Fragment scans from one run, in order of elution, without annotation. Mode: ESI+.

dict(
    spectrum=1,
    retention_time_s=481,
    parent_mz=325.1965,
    data=[
    (325.1931, 100),
    (115.0736, 8),
    (177.1707, 7),
    (199.1690, 7),
    (107.0878, 6),
    (225.1724, 6),
    (323.2043, 6),
    (283.2486, 6),
    (266.2394, 6),
    (181.1364, 5),
    (111.0800, 5),
    (323.3222, 5),
    (199.1406, 5),
    (247.2427, 5)
]
)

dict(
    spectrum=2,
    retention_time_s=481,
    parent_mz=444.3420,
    data=[
    (444.3368, 100),
    (180.1043, 52),
    (180.1371, 17),
    (389.1756, 14),
    (162.0929, 14),
    (179.0625, 13),
    (425.3137, 13),
    (201.1537, 12),
    (315.2296, 12),
    (344.1472, 11),
    (128.0751, 11),
    (442.3470, 11),
    (263.2443, 10),
    (366.2564, 10)
]
)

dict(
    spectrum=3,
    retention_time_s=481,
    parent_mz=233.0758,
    data=[
    (233.0754, 100),
    (233.0180, 8)
]
)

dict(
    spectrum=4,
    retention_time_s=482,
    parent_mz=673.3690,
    data=[
    (673.3724, 100),
    (671.4882, 61),
    (279.2341, 30),
    (407.1986, 19),
    (670.4349, 19),
    (205.1386, 16),
    (323.1011, 16),
    (317.1684, 16),
    (338.3455, 16),
    (509.2687, 15),
    (475.2379, 14),
    (491.4027, 14),
    (175.1089, 14),
    (307.1530, 14)
]
)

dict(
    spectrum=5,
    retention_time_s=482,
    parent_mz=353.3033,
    data=[
    (279.2347, 100),
    (351.2092, 37),
    (183.1354, 37),
    (167.1068, 30),
    (280.2271, 25),
    (277.2094, 24),
    (238.2461, 21),
    (171.1160, 20),
    (289.2758, 19),
    (223.1721, 18),
    (262.1973, 17),
    (307.2589, 17),
    (184.1358, 17),
    (226.2213, 17)
]
)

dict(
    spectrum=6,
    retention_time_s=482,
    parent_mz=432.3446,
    data=[
    (166.0887, 100),
    (166.0544, 43),
    (120.0733, 34),
    (167.0917, 33),
    (413.3404, 31),
    (120.0601, 29),
    (272.1623, 27),
    (415.3226, 22),
    (430.2643, 22),
    (314.2141, 20),
    (101.0464, 20),
    (379.1992, 20),
    (137.1240, 19),
    (276.2731, 19)
]
)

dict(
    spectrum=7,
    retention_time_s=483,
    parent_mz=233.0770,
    data=[
    (233.0767, 100),
    (95.0791, 12),
    (210.5458, 11)
]
)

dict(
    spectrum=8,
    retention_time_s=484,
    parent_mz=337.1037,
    data=[
    (337.1003, 100),
    (88.1171, 6),
    (212.1928, 5),
    (180.0998, 4),
    (184.1607, 4),
    (279.2710, 4),
    (233.2198, 4),
    (276.2754, 3),
    (156.1369, 3),
    (179.1739, 3),
    (296.3181, 3),
    (198.1886, 3),
    (99.0215, 3),
    (111.1132, 3)
]
)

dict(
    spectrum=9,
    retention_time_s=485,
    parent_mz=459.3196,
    data=[
    (459.3165, 100),
    (439.3605, 20),
    (440.3317, 15),
    (457.3379, 13),
    (457.2746, 11),
    (457.3791, 11),
    (166.0800, 10),
    (396.3641, 10),
    (217.1772, 9),
    (411.3416, 9),
    (139.1110, 8),
    (201.1957, 8),
    (167.1516, 7),
    (99.0348, 7)
]
)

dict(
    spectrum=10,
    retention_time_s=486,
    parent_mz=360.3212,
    data=[
    (360.3187, 100),
    (163.0739, 17),
    (105.0697, 13),
    (105.0318, 9),
    (122.0830, 5),
    (139.1491, 5),
    (286.2998, 4),
    (163.0495, 4),
    (86.0908, 4),
    (97.0977, 3),
    (343.2290, 2),
    (345.3074, 2),
    (197.1344, 2),
    (342.2834, 2)
]
)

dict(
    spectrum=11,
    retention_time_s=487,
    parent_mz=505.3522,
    data=[
    (505.3468, 100),
    (503.4570, 33),
    (207.1338, 28),
    (226.1770, 25),
    (221.2085, 25),
    (240.2132, 22),
    (225.1832, 21),
    (503.4214, 20),
    (489.4470, 19),
    (347.2475, 17),
    (208.1592, 16),
    (234.1041, 16),
    (256.1587, 15),
    (367.3720, 15)
]
)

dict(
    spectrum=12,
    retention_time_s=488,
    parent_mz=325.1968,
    data=[
    (325.1944, 100),
    (256.2547, 20),
    (109.0992, 10),
    (97.0612, 7),
    (108.0144, 7),
    (323.2382, 7),
    (265.2470, 6),
    (269.1244, 6),
    (285.2679, 6),
    (252.1596, 6),
    (306.2370, 5),
    (156.1363, 5),
    (307.2251, 5),
    (195.1452, 5)
]
)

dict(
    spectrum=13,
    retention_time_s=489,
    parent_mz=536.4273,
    data=[
    (533.4250, 100),
    (224.1909, 98),
    (170.1901, 75),
    (242.2038, 69),
    (534.4084, 67),
    (258.2063, 60),
    (279.2265, 53),
    (140.1191, 40),
    (295.2125, 37),
    (278.2145, 36),
    (296.2240, 36),
    (278.1953, 33),
    (259.2096, 32),
    (277.2077, 31)
]
)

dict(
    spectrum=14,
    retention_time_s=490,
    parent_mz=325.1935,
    data=[
    (325.1943, 100),
    (285.2755, 61),
    (256.2594, 53),
    (267.2534, 21),
    (270.2725, 19),
    (303.2878, 13),
    (286.2812, 11),
    (211.0620, 9),
    (291.1967, 9),
    (103.0733, 8),
    (286.2561, 8),
    (128.1061, 8),
    (83.0847, 7),
    (191.1767, 7)
]
)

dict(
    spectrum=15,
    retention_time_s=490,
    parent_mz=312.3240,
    data=[
    (312.3224, 100),
    (293.2017, 23),
    (175.1443, 21),
    (295.2230, 19),
    (107.0403, 19),
    (165.1614, 14),
    (310.3090, 13),
    (149.0675, 13),
    (151.0774, 13),
    (186.1247, 11),
    (176.1496, 11),
    (213.1779, 11),
    (310.2639, 11),
    (135.1125, 10)
]
)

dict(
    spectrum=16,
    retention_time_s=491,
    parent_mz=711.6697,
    data=[
    (326.3360, 100),
    (386.3365, 88),
    (327.3462, 26),
    (387.3470, 22),
    (256.2575, 7),
    (326.2568, 7),
    (428.2764, 4),
    (709.5130, 4)
]
)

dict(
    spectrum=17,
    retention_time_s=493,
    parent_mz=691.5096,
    data=[
    (691.5132, 100),
    (689.5615, 37),
    (689.4952, 33),
    (296.2531, 22),
    (295.2266, 20),
    (179.1423, 19),
    (293.2113, 18),
    (688.4673, 18),
    (365.9907, 17),
    (278.2201, 17),
    (393.2491, 17),
    (409.2542, 16),
    (673.5071, 16),
    (410.3293, 16)
]
)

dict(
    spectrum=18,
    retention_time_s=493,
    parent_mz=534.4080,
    data=[
    (279.2287, 100),
    (532.4161, 43),
    (256.1889, 43),
    (224.1984, 42),
    (109.1008, 39),
    (531.4122, 37),
    (532.2940, 32),
    (209.1543, 31),
    (278.2088, 30),
    (239.1089, 28),
    (251.1541, 26),
    (198.1421, 26),
    (519.4257, 26),
    (125.0926, 24)
]
)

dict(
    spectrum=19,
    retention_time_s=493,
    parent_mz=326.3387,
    data=[
    (326.3377, 100),
    (256.2580, 8),
    (257.2635, 2),
    (109.0872, 1),
    (121.0859, 1),
    (102.0875, 1),
    (88.0776, 1),
    (153.1246, 1),
    (149.0885, 1),
    (324.1997, 1),
    (308.1906, 1),
    (304.1460, 1),
    (258.2757, 1),
    (129.0674, 1)
]
)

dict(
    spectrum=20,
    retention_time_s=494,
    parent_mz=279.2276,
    data=[
    (279.2313, 100),
    (109.0937, 30),
    (155.1144, 29),
    (107.0663, 26),
    (163.1467, 26),
    (149.0643, 23),
    (133.1013, 22),
    (177.1149, 19),
    (151.1094, 17),
    (191.1482, 14),
    (197.1835, 13),
    (261.1965, 10),
    (134.0981, 9)
]
)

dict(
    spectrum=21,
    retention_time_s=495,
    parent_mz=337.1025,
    data=[
    (337.1029, 100),
    (268.2583, 5),
    (262.2245, 4),
    (142.1198, 4),
    (296.3069, 3),
    (283.2616, 3),
    (211.1375, 2),
    (226.2040, 2),
    (319.2799, 2),
    (232.1369, 2),
    (334.7321, 1),
    (334.1703, 1),
    (335.2180, 1)
]
)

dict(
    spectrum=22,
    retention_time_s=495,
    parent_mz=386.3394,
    data=[
    (386.3344, 100),
    (105.0660, 25),
    (122.0948, 20),
    (218.1564, 14),
    (106.0732, 8),
    (107.0840, 8),
    (149.1331, 8),
    (353.2128, 7),
    (150.1329, 7),
    (367.3138, 7),
    (122.0727, 7),
    (149.0630, 7),
    (285.1546, 6),
    (384.3657, 6)
]
)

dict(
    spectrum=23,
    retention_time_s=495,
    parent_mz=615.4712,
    data=[
    (613.4323, 100),
    (612.4263, 67),
    (613.4899, 51),
    (337.2054, 37),
    (517.3843, 32),
    (597.4524, 30),
    (318.2059, 29),
    (336.3307, 29),
    (293.1672, 29),
    (317.2032, 28),
    (301.1809, 25),
    (598.4892, 25),
    (207.1327, 24),
    (523.4529, 24)
]
)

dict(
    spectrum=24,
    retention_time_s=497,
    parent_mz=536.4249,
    data=[
    (224.1976, 100),
    (279.2306, 89),
    (242.2061, 68),
    (534.3807, 64),
    (258.2031, 45),
    (534.4156, 39),
    (189.1143, 35),
    (132.0880, 32),
    (295.2305, 30),
    (533.3729, 27),
    (534.4448, 26),
    (153.1023, 25),
    (161.0970, 24),
    (306.2479, 24)
]
)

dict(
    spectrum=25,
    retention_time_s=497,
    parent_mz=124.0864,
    data=[
    (124.0865, 100),
    (124.0331, 19),
    (123.1136, 14),
    (123.0766, 12),
    (123.0928, 8)
]
)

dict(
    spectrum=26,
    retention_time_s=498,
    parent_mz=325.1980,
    data=[
    (325.1954, 100),
    (270.2704, 22),
    (97.0980, 20),
    (269.1486, 20),
    (256.2514, 16),
    (162.1377, 14),
    (175.1059, 13)
]
)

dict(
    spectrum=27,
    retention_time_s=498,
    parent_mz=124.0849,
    data=[
    (124.0869, 100),
    (83.0586, 8)
]
)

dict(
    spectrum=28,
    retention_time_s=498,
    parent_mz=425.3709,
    data=[
    (423.2466, 100),
    (425.3742, 92),
    (189.1588, 84),
    (423.3711, 66),
    (95.0828, 63),
    (102.0545, 62),
    (203.1855, 58),
    (141.0973, 56),
    (293.2197, 51),
    (302.2477, 47),
    (253.2408, 47),
    (201.1673, 46),
    (151.1461, 42),
    (220.1395, 42)
]
)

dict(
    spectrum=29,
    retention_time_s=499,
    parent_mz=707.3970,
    data=[
    (707.3955, 100),
    (175.1262, 17),
    (233.1746, 13),
    (352.3538, 12),
    (277.2171, 9),
    (705.5356, 9),
    (651.3447, 8),
    (175.1072, 8),
    (353.3427, 7),
    (705.4814, 7),
    (117.0864, 6),
    (265.2523, 6),
    (157.1167, 6),
    (291.1858, 6)
]
)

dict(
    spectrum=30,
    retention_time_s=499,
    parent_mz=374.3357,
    data=[
    (374.3372, 100),
    (102.0506, 18),
    (111.0806, 14),
    (333.2766, 12),
    (148.0695, 12),
    (304.2987, 11),
    (122.0938, 11),
    (248.2059, 11),
    (325.1952, 11),
    (372.1886, 10),
    (372.3321, 10),
    (159.0809, 10),
    (334.2833, 9),
    (314.3354, 7)
]
)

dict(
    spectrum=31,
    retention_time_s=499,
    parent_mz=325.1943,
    data=[
    (325.1957, 100),
    (256.2612, 19),
    (97.0855, 10),
    (294.2925, 10),
    (178.1444, 10),
    (267.2568, 9),
    (284.2949, 9),
    (115.0529, 8),
    (95.0714, 8),
    (285.2868, 8),
    (114.1366, 7),
    (323.2664, 7),
    (121.0993, 7),
    (123.1153, 7)
]
)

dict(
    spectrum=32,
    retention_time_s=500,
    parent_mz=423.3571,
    data=[
    (187.1493, 100),
    (217.1956, 99),
    (109.1021, 97),
    (95.0837, 94),
    (191.1781, 92),
    (205.1894, 65),
    (279.2333, 64),
    (175.1437, 62),
    (271.2411, 60),
    (245.2162, 59),
    (141.0928, 58),
    (219.1653, 49),
    (123.1093, 44),
    (203.1628, 43)
]
)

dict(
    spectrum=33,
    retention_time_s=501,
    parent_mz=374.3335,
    data=[
    (374.3302, 100),
    (356.2608, 10),
    (105.0713, 9),
    (122.0926, 9),
    (304.3001, 5)
]
)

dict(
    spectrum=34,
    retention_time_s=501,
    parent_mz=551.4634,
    data=[
    (295.2234, 100),
    (277.2112, 82),
    (189.1131, 59),
    (278.2161, 39),
    (177.1295, 38),
    (179.1426, 34),
    (195.1355, 32),
    (239.1829, 22),
    (249.2171, 19),
    (239.2380, 18),
    (155.1072, 16),
    (125.0953, 15),
    (177.1104, 15),
    (379.3564, 14)
]
)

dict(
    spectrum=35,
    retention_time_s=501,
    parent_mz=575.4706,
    data=[
    (295.2246, 100),
    (277.2148, 75),
    (265.2513, 33),
    (278.2232, 13),
    (173.1182, 11),
    (189.1136, 10),
    (259.2035, 9),
    (161.1298, 9),
    (241.1929, 9),
    (135.1167, 8),
    (179.1426, 8),
    (107.0862, 8),
    (109.0952, 7),
    (275.2026, 7)
]
)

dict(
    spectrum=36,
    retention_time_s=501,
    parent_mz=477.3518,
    data=[
    (477.3541, 100),
    (475.4247, 41),
    (237.1954, 27),
    (220.1658, 17),
    (97.0916, 16),
    (236.1888, 16),
    (475.3466, 16),
    (196.0947, 14),
    (265.2308, 13),
    (237.1533, 13),
    (221.1673, 12),
    (139.0694, 11),
    (220.1327, 11),
    (268.2023, 11)
]
)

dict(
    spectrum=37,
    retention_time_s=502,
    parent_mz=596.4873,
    data=[
    (240.1930, 100),
    (596.4813, 49),
    (578.4722, 47),
    (314.2314, 29),
    (579.4742, 24),
    (241.1935, 19),
    (170.1140, 16),
    (339.2883, 15),
    (580.4952, 8),
    (152.1038, 7),
    (258.2003, 7),
    (258.1733, 6),
    (340.2893, 5),
    (242.2090, 4)
]
)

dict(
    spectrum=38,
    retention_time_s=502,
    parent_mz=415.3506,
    data=[
    (413.2633, 100),
    (415.3488, 33),
    (413.1982, 19),
    (95.0893, 13),
    (413.3794, 12),
    (145.0969, 12),
    (301.1451, 10),
    (205.1545, 9),
    (268.1419, 9),
    (197.1529, 8),
    (396.3514, 7),
    (397.3422, 7),
    (233.2228, 6),
    (325.2288, 6)
]
)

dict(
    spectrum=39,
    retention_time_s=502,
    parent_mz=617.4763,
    data=[
    (617.4700, 100),
    (615.4580, 34),
    (335.2138, 31),
    (335.1754, 7),
    (95.0846, 4),
    (317.2145, 4),
    (264.1949, 4),
    (161.1257, 4),
    (336.2120, 4),
    (614.3738, 4),
    (614.4504, 4),
    (262.1068, 3),
    (317.1896, 3),
    (177.1334, 3)
]
)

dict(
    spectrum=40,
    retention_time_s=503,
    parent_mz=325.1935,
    data=[
    (325.1925, 100),
    (284.2903, 19),
    (91.0586, 17),
    (191.1463, 16),
    (323.1662, 13),
    (256.2046, 12),
    (256.2603, 12),
    (285.2842, 9),
    (223.2008, 7),
    (323.2970, 7),
    (257.8167, 6),
    (309.7458, 5)
]
)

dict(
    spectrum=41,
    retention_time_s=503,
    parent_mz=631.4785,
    data=[
    (261.1072, 100),
    (277.2173, 98),
    (613.4844, 91),
    (337.2742, 60),
    (351.2470, 49),
    (207.1311, 46),
    (629.3541, 45),
    (629.4449, 39),
    (173.1245, 36),
    (335.2516, 36),
    (393.2932, 36),
    (350.2401, 33),
    (221.1154, 30),
    (349.2228, 30)
]
)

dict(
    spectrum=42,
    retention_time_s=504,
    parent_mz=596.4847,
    data=[
    (240.1921, 100),
    (578.4880, 79),
    (578.4586, 52),
    (278.2103, 26),
    (277.2117, 23),
    (594.4641, 23),
    (241.1909, 23),
    (263.2390, 22),
    (579.4851, 22),
    (316.0789, 21),
    (580.4906, 21),
    (279.2136, 20),
    (192.1363, 20),
    (339.2923, 20)
]
)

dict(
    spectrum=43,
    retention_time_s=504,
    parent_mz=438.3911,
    data=[
    (174.1454, 100),
    (438.3907, 19),
    (156.1335, 14),
    (104.1044, 13),
    (141.0986, 11),
    (215.1731, 9),
    (281.2349, 9),
    (228.1751, 8),
    (156.1065, 7),
    (418.3746, 7),
    (177.1272, 7),
    (174.1038, 6),
    (245.1991, 6),
    (324.1815, 6)
]
)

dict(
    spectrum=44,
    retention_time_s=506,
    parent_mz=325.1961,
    data=[
    (279.2299, 100),
    (181.1564, 84),
    (97.1039, 69),
    (225.2219, 64),
    (307.2583, 59),
    (286.0531, 14)
]
)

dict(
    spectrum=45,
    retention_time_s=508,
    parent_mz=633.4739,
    data=[
    (615.4926, 100),
    (339.2881, 98),
    (351.2527, 82),
    (631.4615, 69),
    (633.4690, 60),
    (277.2131, 57),
    (616.4901, 55),
    (630.4989, 33),
    (340.2923, 32),
    (337.2778, 30),
    (305.1725, 26),
    (135.1142, 25),
    (261.2153, 25),
    (631.3799, 22)
]
)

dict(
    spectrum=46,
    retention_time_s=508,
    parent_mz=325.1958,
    data=[
    (325.1968, 100),
    (323.2813, 11),
    (95.0846, 8),
    (213.1677, 7),
    (189.0658, 7),
    (257.2625, 7),
    (151.1104, 7),
    (256.2785, 6),
    (239.2138, 5),
    (210.1065, 5),
    (307.2437, 5),
    (135.1127, 4)
]
)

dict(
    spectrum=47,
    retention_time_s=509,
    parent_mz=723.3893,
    data=[
    (723.3872, 100),
    (667.3226, 13),
    (611.2567, 7),
    (668.3464, 6),
    (537.1927, 5),
    (465.2057, 4),
    (521.2828, 4),
    (668.3123, 4),
    (441.2961, 4),
    (720.5291, 4),
    (721.3639, 4),
    (521.2360, 3),
    (272.2037, 3),
    (555.1822, 3)
]
)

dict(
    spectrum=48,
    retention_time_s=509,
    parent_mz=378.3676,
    data=[
    (171.1577, 100),
    (376.3099, 91),
    (167.0820, 77),
    (320.2525, 71),
    (123.0758, 67),
    (235.8494, 47),
    (376.1643, 45),
    (361.2181, 44),
    (266.2336, 43),
    (345.2005, 27),
    (359.2581, 15)
]
)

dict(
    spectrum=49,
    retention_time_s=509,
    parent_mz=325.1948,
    data=[
    (325.1927, 100),
    (323.3118, 12),
    (309.1878, 9),
    (212.1896, 8),
    (323.2718, 8),
    (323.1800, 7),
    (310.2914, 6)
]
)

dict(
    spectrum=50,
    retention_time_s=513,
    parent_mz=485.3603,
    data=[
    (485.3613, 100),
    (483.3423, 17),
    (347.3696, 16),
    (300.1438, 14),
    (200.2106, 13),
    (225.2625, 13),
    (483.3101, 12),
    (87.0286, 11),
    (371.2819, 10),
    (228.0954, 10),
    (191.1824, 9),
    (343.2417, 9),
    (343.2806, 9),
    (160.0613, 9)
]
)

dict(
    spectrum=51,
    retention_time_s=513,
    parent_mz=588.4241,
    data=[
    (439.3256, 100),
    (440.3336, 39),
    (571.4348, 8),
    (234.2198, 6),
    (277.2164, 6),
    (309.1927, 6),
    (306.2022, 5),
    (439.2347, 5),
    (295.2350, 5),
    (279.2279, 5),
    (260.1525, 5),
    (395.3382, 5),
    (441.3048, 4),
    (499.4492, 4)
]
)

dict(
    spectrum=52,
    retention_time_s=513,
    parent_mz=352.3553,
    data=[
    (352.3599, 100),
    (350.3087, 14),
    (111.0816, 11),
    (94.0718, 10),
    (100.0746, 9),
    (211.2044, 9),
    (315.3939, 8),
    (333.2605, 8),
    (203.0758, 6),
    (230.1373, 6),
    (198.1436, 5),
    (333.2970, 5)
]
)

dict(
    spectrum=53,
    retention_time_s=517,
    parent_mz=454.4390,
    data=[
    (454.4397, 100),
    (452.4197, 19),
    (178.1348, 15),
    (439.4105, 13),
    (189.1590, 13),
    (202.0861, 12),
    (157.1226, 12),
    (192.1386, 10),
    (111.1082, 10),
    (112.0715, 10),
    (181.1208, 10),
    (407.3649, 9),
    (216.1718, 9),
    (277.2130, 8)
]
)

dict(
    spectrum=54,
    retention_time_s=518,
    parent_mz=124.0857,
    data=[
    (124.0873, 100),
    (124.5416, 3),
    (124.2848, 3)
]
)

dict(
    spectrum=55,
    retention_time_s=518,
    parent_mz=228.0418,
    data=[
    (228.0433, 100),
    (127.1160, 21),
    (170.1112, 17),
    (211.1012, 17),
    (149.0605, 12),
    (127.0710, 11),
    (141.0845, 9)
]
)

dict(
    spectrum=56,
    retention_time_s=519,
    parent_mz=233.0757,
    data=[
    (233.0756, 100),
    (169.0902, 6)
]
)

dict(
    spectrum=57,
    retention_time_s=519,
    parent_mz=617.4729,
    data=[
    (617.4639, 100),
    (615.4455, 54),
    (335.2197, 42),
    (335.2697, 22),
    (319.2612, 20),
    (336.2265, 16),
    (125.0923, 14),
    (195.0988, 14),
    (245.2323, 13),
    (322.2315, 12),
    (337.2805, 12),
    (614.4182, 11),
    (614.4511, 10),
    (333.1497, 9)
]
)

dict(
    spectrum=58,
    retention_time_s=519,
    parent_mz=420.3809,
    data=[
    (420.3784, 100),
    (180.9876, 44),
    (418.2352, 30),
    (385.2300, 29),
    (127.1500, 24),
    (165.0906, 24),
    (123.0622, 20),
    (165.1214, 19),
    (348.3216, 19),
    (250.2538, 18),
    (418.3262, 18),
    (95.0734, 17),
    (164.1288, 16),
    (356.2768, 16)
]
)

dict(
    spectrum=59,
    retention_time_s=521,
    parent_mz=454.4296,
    data=[
    (452.3778, 100),
    (166.1484, 70),
    (235.1503, 52),
    (369.2937, 52),
    (178.1629, 48),
    (95.0832, 45),
    (280.1993, 45),
    (193.1268, 44),
    (241.2040, 43),
    (452.4118, 43),
    (436.3378, 42),
    (411.4156, 42),
    (171.1444, 40),
    (179.1626, 40)
]
)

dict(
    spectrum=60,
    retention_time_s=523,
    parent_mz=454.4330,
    data=[
    (454.4373, 100),
    (452.3998, 14),
    (178.1568, 12),
    (172.1339, 9),
    (452.4330, 8),
    (175.1099, 6),
    (241.2084, 6),
    (434.4020, 6),
    (451.3504, 6),
    (199.1447, 6),
    (393.3349, 6),
    (97.0905, 6),
    (177.0682, 6),
    (191.1594, 6)
]
)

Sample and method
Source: Homo sapiens
Instrument: maXis
Study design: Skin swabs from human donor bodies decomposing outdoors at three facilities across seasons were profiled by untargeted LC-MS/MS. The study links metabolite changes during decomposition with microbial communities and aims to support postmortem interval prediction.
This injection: method: reverse phase C18, positive ESI, maXis II; extract: 80% methanol; clinical group: deceased; treatment: decomposition of donor body outdoors; material: skin swab
Dataset: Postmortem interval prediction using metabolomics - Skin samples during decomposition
